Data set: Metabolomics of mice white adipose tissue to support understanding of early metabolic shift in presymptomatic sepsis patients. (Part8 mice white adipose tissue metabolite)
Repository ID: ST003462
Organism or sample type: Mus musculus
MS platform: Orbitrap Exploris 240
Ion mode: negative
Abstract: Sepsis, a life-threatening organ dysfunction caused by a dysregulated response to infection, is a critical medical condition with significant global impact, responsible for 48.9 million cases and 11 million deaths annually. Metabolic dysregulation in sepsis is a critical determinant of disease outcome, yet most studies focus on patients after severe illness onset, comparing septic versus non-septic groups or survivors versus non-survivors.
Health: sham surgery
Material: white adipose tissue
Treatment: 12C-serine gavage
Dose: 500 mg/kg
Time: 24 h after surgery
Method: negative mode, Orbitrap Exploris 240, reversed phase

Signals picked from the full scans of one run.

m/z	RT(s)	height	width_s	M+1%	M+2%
454.134	754	2.9e4	8	-	-
227.887	754	2.9e4	8	-	-
266.896	755	4.4e4	20	-	-
324.908	755	4.2e4	10	-	-
611.718	755	3.8e4	11	-	-
130.984	755	3.4e4	68	-	-
117.000	755	3.3e4	20	-	-
407.879	755	3.1e4	11	-	-
219.951	756	1.2e5	10	-	-
474.781	756	4.9e4	128	-	-
221.842	756	3.2e4	14	-	-
525.772	756	2.8e4	5	-	-
523.813	756	2.7e4	7	-	-
350.858	756	2.7e4	3	-	-
355.849	757	4.1e4	25	-	-
579.812	757	3.8e4	13	-	-
302.874	757	3.7e4	6	-	-
398.887	757	3.1e4	6	-	-
251.914	757	3.9e4	16	-	-
256.868	757	3.7e4	58	-	-
414.851	757	2.9e4	7	-	-
178.961	757	2.7e4	9	-	-
340.203	758	3.5e4	5	-	-
204.974	758	3.5e4	6	-	-
319.890	758	3.4e4	9	-	-
512.830	758	3.3e4	12	-	-
403.849	758	3.0e4	14	-	-
557.814	758	2.7e4	5	-	-
498.850	758	2.7e4	11	-	-
690.749	759	3.3e4	9	-	-
766.695	759	3.0e4	8	-	-
306.859	759	2.7e4	10	-	-
251.938	759	4.8e4	42	-	-
437.814	759	3.8e4	12	-	-
100.953	759	3.2e4	9	-	-
327.906	759	3.0e4	9	-	-
488.779	760	3.6e4	5	-	-
299.824	760	3.2e4	5	-	-
342.825	760	2.9e4	11	-	-
335.881	761	3.2e4	8	-	-
182.902	761	3.0e4	13	-	-
667.703	761	2.9e4	7	-	-
126.905	761	2.7e4	7	-	-
407.879	761	3.9e4	32	-	-
450.843	761	3.7e4	7	-	-
539.826	761	3.2e4	8	-	-
455.787	761	2.8e4	7	-	-
218.952	762	4.0e4	28	-	-
123.911	762	3.7e4	6	-	-
541.824	762	3.3e4	7	-	-
136.906	762	2.7e4	10	-	-
118.993	763	4.0e4	53	-	-
141.868	763	3.5e4	3	-	-
181.907	763	3.2e4	15	-	-
186.888	763	3.0e4	5	-	-
146.943	763	2.7e4	10	-	-
790.696	763	4.4e4	28	-	-
403.849	763	2.7e4	5	-	-
561.865	764	3.5e4	3	-	-
507.875	764	3.4e4	12	-	-
168.836	764	3.4e4	4	-	-
588.819	764	3.4e4	7	-	-
187.097	764	3.3e4	3	-	-
602.765	764	3.1e4	16	-	-
173.876	764	3.1e4	12	-	-
365.884	764	2.7e4	3	-	-
608.736	764	2.7e4	11	-	-
102.934	765	7.1e4	4	-	-
598.854	765	3.9e4	20	-	-
193.840	765	3.0e4	5	-	-
230.905	765	2.8e4	5	-	-
481.792	765	2.7e4	11	-	-
452.923	765	3.7e4	16	-	-
328.891	765	3.2e4	20	-	-
530.792	765	3.0e4	4	-	-
189.940	765	2.9e4	3	-	-
148.939	765	2.7e4	5	-	-
672.780	766	4.8e4	35	-	-
132.923	766	3.6e4	21	-	-
483.792	766	3.6e4	14	-	-
262.858	766	2.9e4	3	-	-
538.826	766	2.8e4	9	-	-
544.818	767	4.0e4	60	-	-
616.767	767	3.0e4	18	-	-
744.784	767	2.8e4	6	-	-
297.925	767	4.0e4	31	-	-
778.711	767	4.0e4	22	-	-
384.874	767	3.8e4	9	-	-
319.890	767	3.6e4	5	-	-
594.838	767	3.2e4	7	-	-
238.858	768	3.6e4	10	-	-
766.695	768	3.2e4	14	-	-
214.880	768	3.1e4	12	-	-
347.841	768	3.1e4	5	-	-
179.903	768	2.7e4	5	-	-
324.908	769	3.2e4	9	-	-
321.872	769	3.1e4	31	-	-
710.724	769	2.8e4	3	-	-
472.812	769	2.7e4	5	-	-
189.889	769	2.7e4	9	-	-
102.934	769	8.1e4	5	-	-
535.807	769	3.3e4	13	-	-
119.033	769	3.0e4	3	-	-
488.808	769	2.7e4	6	-	-
219.951	770	1.1e5	16	-	-
468.816	770	3.9e4	65	-	-
679.705	770	2.9e4	20	-	-
162.934	771	4.0e4	25	-	-
312.837	771	3.8e4	14	-	-
83.931	771	3.5e4	22	-	-
264.889	771	3.1e4	20	-	-
164.895	771	3.0e4	7	-	-
553.876	771	2.9e4	5	-	-
206.855	771	4.6e4	76	-	-
357.922	771	4.2e4	8	-	-
365.884	771	4.1e4	22	-	-
318.891	771	3.6e4	7	-	-
204.897	771	3.4e4	15	-	-
538.826	771	3.0e4	3	-	-
159.008	771	2.8e4	10	-	-
193.997	771	2.7e4	5	-	-
624.754	772	4.8e4	103	-	-
348.839	772	3.5e4	22	-	-
355.849	773	3.3e4	14	-	-
330.899	773	3.0e4	9	-	-
174.865	773	2.7e4	9	-	-
288.936	773	4.2e4	60	-	-
417.849	773	3.4e4	14	-	-
309.174	773	2.9e4	10	-	-
437.814	773	2.7e4	3	-	-
251.914	775	3.8e4	5	-	-
372.901	775	3.8e4	14	-	-
204.974	775	3.8e4	16	-	-
816.711	775	3.5e4	5	-	-
147.942	775	3.3e4	8	-	-
189.940	775	2.7e4	3	-	-
219.951	776	1.0e5	5	-	-
667.704	776	4.6e4	5	-	-
178.904	776	3.2e4	28	-	-
175.962	777	5.9e4	46	-	-
174.926	777	5.3e4	26	-	-
127.942	777	3.8e4	16	-	-
860.679	777	3.2e4	13	-	-
147.935	777	3.2e4	33	-	-
624.707	777	4.6e4	76	-	-
463.890	777	3.8e4	10	-	-
305.870	777	3.7e4	6	-	-
466.795	777	3.4e4	8	-	-
321.872	777	2.8e4	11	-	-
308.864	778	4.0e4	40	-	-
101.981	778	3.6e4	11	-	-
186.888	778	3.5e4	6	-	-
181.907	778	2.9e4	9	-	-
102.933	778	7.3e4	5	-	-
517.779	778	3.3e4	20	-	-
285.853	778	3.2e4	18	-	-
248.922	778	3.0e4	24	-	-
474.192	780	9.2e4	9	-	-
538.826	780	3.6e4	11	-	-
290.890	780	3.3e4	6	-	-
219.951	780	9.9e4	3	-	-
174.952	780	4.0e4	47	-	-
131.944	780	3.8e4	20	-	-
522.776	780	3.4e4	11	-	-
678.797	780	3.3e4	21	-	-
171.947	780	2.7e4	9	-	-
257.906	780	2.6e4	5	-	-
344.864	780	2.6e4	14	-	-
466.161	781	5.0e4	7	-	-
487.170	781	4.8e4	5	-	-
266.896	781	3.8e4	22	-	-
238.858	781	3.8e4	11	-	-
347.841	781	3.0e4	7	-	-
536.166	782	4.5e4	7	-	-
766.053	782	4.0e4	6	-	-
507.876	782	3.7e4	11	-	-
553.876	782	3.2e4	13	-	-
324.908	782	3.0e4	5	-	-
536.212	782	2.9e4	6	-	-
340.203	782	2.8e4	9	-	-
462.878	782	8.0e4	22	-	-
102.934	782	7.6e4	7	-	-
477.141	782	6.5e4	5	-	-
324.846	782	2.7e4	7	-	-
669.749	783	3.7e4	30	-	-
195.855	783	3.0e4	6	-	-
187.097	784	4.0e4	43	-	-
417.849	784	3.4e4	9	-	-
598.854	784	3.1e4	7	-	-
179.903	784	2.8e4	7	-	-
517.779	785	4.7e4	8	-	-
89.941	785	4.1e4	83	-	-
271.874	785	3.8e4	19	-	-
790.696	785	3.6e4	25	-	-
189.889	785	2.9e4	13	-	-
186.888	785	2.9e4	8	-	-
348.839	785	2.6e4	9	-	-
778.711	786	4.0e4	21	-	-
408.842	786	3.4e4	9	-	-
539.826	786	3.2e4	22	-	-
238.859	786	2.9e4	4	-	-
221.842	786	2.8e4	11	-	-
219.950	786	1.0e5	7	-	-
162.934	786	4.0e4	24	-	-
83.931	786	3.5e4	4	-	-
285.853	786	3.0e4	9	-	-
228.897	786	3.0e4	14	-	-
218.868	786	2.7e4	11	-	-
314.848	787	4.0e4	24	-	-
166.994	787	3.8e4	57	-	-
302.874	787	3.1e4	12	-	-
158.893	788	3.6e4	24	-	-
333.864	788	3.3e4	54	-	-
102.934	788	7.5e4	6	-	-
289.895	788	4.1e4	24	-	-
372.901	788	3.7e4	11	-	-
147.935	788	3.5e4	7	-	-
227.887	789	3.0e4	18	-	-
535.807	790	4.2e4	14	-	-
204.974	790	3.8e4	32	-	-
319.890	790	3.3e4	26	-	-
579.814	790	3.1e4	7	-	-
336.846	790	2.9e4	11	-	-
157.863	790	3.3e4	7	-	-
305.870	790	3.3e4	12	-	-
748.724	790	3.3e4	7	-	-
320.834	790	3.2e4	9	-	-
342.825	790	3.0e4	9	-	-
466.796	790	2.8e4	23	-	-
608.735	790	2.7e4	5	-	-
178.960	791	4.2e4	7	-	-
328.891	791	3.4e4	12	-	-
178.904	791	3.1e4	11	-	-
100.953	791	3.0e4	11	-	-
321.872	791	3.0e4	19	-	-
455.786	791	2.9e4	10	-	-
860.677	792	3.5e4	5	-	-
256.921	792	3.2e4	10	-	-
223.901	792	1.1e5	5	-	-
306.908	792	3.5e4	13	-	-
437.814	792	3.5e4	22	-	-
203.074	792	3.1e4	9	-	-
477.779	792	2.8e4	5	-	-
667.704	792	2.6e4	11	-	-
216.870	793	4.0e4	36	-	-
611.717	793	3.4e4	26	-	-
123.911	793	3.4e4	8	-	-
365.884	794	4.3e4	20	-	-
426.829	794	4.2e4	44	-	-
679.705	794	3.1e4	18	-	-
186.853	794	2.8e4	5	-	-
384.874	794	3.3e4	18	-	-
176.949	794	3.2e4	16	-	-
219.951	795	1.3e5	16	-	-
517.780	795	3.6e4	7	-	-
690.749	795	3.4e4	22	-	-
208.977	795	2.9e4	16	-	-
202.929	796	3.7e4	5	-	-
297.925	796	3.2e4	9	-	-
602.765	796	3.0e4	14	-	-
251.915	796	2.9e4	6	-	-
102.941	796	2.8e4	5	-	-
223.901	796	1.1e5	8	-	-
200.859	796	1.0e5	3	-	-
241.914	796	5.6e4	11	-	-
312.836	796	4.9e4	5	-	-
158.939	796	4.8e4	56	-	-
132.923	796	4.5e4	70	-	-
127.942	796	4.3e4	24	-	-
398.887	796	4.1e4	11	-	-
142.929	796	4.1e4	14	-	-
171.947	796	3.9e4	9	-	-
259.872	796	3.9e4	6	-	-
285.853	796	3.8e4	6	-	-
264.889	796	3.3e4	20	-	-
527.808	796	3.0e4	5	-	-
147.947	797	5.5e4	128	-	-
414.851	797	3.3e4	10	-	-
102.933	798	6.9e4	6	-	-
557.871	798	3.9e4	9	-	-
483.792	798	3.4e4	12	-	-
189.940	798	3.3e4	5	-	-
173.876	798	3.1e4	3	-	-
165.894	798	2.7e4	6	-	-
290.890	798	3.7e4	18	-	-
444.879	798	3.2e4	5	-	-
114.949	798	3.1e4	5	-	-
193.839	798	2.9e4	8	-	-
236.920	798	2.9e4	9	-	-
260.902	798	2.8e4	8	-	-
598.854	799	4.8e4	26	-	-
130.984	799	2.7e4	7	-	-
582.881	800	3.4e4	12	-	-
131.944	800	3.1e4	12	-	-
219.951	800	1.0e5	18	-	-
206.855	800	4.9e4	28	-	-
308.864	800	4.3e4	45	-	-
178.961	800	3.4e4	7	-	-
102.934	801	8.6e4	7	-	-
228.897	801	4.0e4	15	-	-
238.858	801	3.3e4	4	-	-
602.765	802	3.0e4	8	-	-
462.878	802	5.9e4	7	-	-
522.776	802	3.5e4	37	-	-
319.890	802	3.3e4	3	-	-
488.808	802	2.7e4	6	-	-
248.922	803	3.9e4	3	-	-
159.009	803	3.3e4	6	-	-
324.846	803	2.8e4	7	-	-
146.942	803	2.7e4	11	-	-
402.851	803	2.6e4	3	-	-
860.677	803	3.9e4	12	-	-
123.911	803	3.9e4	22	-	-
306.908	803	3.4e4	3	-	-
178.904	803	3.0e4	12	-	-
158.893	804	4.7e4	22	-	-
535.807	804	3.7e4	14	-	-
191.946	804	3.6e4	5	-	-
450.842	804	3.6e4	52	-	-
538.826	804	3.1e4	22	-	-
215.862	804	3.1e4	14	-	-
257.906	804	2.8e4	5	-	-
349.903	805	5.5e4	62	-	-
154.974	805	4.1e4	39	-	-
576.863	805	4.0e4	24	-	-
189.889	805	2.9e4	3	-	-
669.750	805	4.1e4	22	-	-
325.907	805	4.1e4	17	-	-
617.767	805	3.8e4	38	-	-
230.905	805	3.4e4	9	-	-
189.940	805	2.9e4	5	-	-
294.880	806	3.8e4	60	-	-
414.851	806	3.5e4	7	-	-
134.915	806	3.0e4	8	-	-
553.876	806	2.9e4	7	-	-
208.977	806	2.8e4	14	-	-
579.813	807	5.1e4	12	-	-
372.901	807	3.8e4	14	-	-
343.893	807	3.0e4	10	-	-
102.934	807	7.8e4	6	-	-
463.890	807	3.8e4	63	-	-
231.871	808	4.4e4	72	-	-
164.895	808	2.7e4	4	-	-
748.724	809	4.2e4	14	-	-
538.801	809	3.5e4	49	-	-
182.902	809	3.3e4	13	-	-
498.851	809	2.9e4	5	-	-
203.074	809	2.7e4	5	-	-
266.896	809	4.0e4	35	-	-
744.784	809	3.3e4	5	-	-
220.945	809	3.2e4	14	-	-
105.017	809	2.7e4	3	-	-
100.953	810	3.5e4	12	-	-
591.762	810	3.0e4	11	-	-
306.908	810	2.9e4	5	-	-
223.901	811	1.2e5	13	-	-
241.914	811	6.3e4	11	-	-
212.921	811	5.8e4	49	-	-
519.778	811	4.0e4	43	-	-
114.949	811	3.7e4	7	-	-
131.944	811	3.7e4	5	-	-
146.884	811	3.5e4	34	-	-
790.694	811	3.2e4	7	-	-
482.811	811	2.7e4	10	-	-
147.942	811	3.4e4	15	-	-
602.766	811	2.9e4	3	-	-
672.780	812	4.5e4	30	-	-
236.920	812	3.5e4	10	-	-
446.833	812	2.9e4	13	-	-
289.895	813	4.8e4	53	-	-
324.846	813	2.9e4	5	-	-
340.203	813	2.6e4	7	-	-
312.172	813	4.6e4	55	-	-
102.933	814	8.0e4	6	-	-
384.874	814	4.5e4	71	-	-
507.876	814	4.2e4	13	-	-
530.793	814	3.8e4	4	-	-
164.895	814	3.3e4	11	-	-
477.778	814	3.3e4	10	-	-
238.858	814	3.2e4	11	-	-
437.814	814	3.2e4	21	-	-
343.893	814	3.1e4	3	-	-
248.922	814	2.9e4	8	-	-
186.888	814	2.7e4	11	-	-
214.880	815	4.0e4	43	-	-
101.981	815	3.7e4	25	-	-
667.703	815	3.0e4	8	-	-
402.851	815	2.7e4	5	-	-
203.074	815	3.0e4	14	-	-
462.877	816	7.1e4	17	-	-
251.915	816	3.5e4	25	-	-
260.902	816	3.3e4	5	-	-
218.868	816	3.3e4	13	-	-
539.826	816	3.2e4	20	-	-
324.908	816	3.1e4	12	-	-
299.825	816	3.0e4	13	-	-
452.923	816	2.8e4	7	-	-
83.931	817	6.3e4	34	-	-
165.894	817	4.2e4	26	-	-
285.853	817	4.1e4	7	-	-
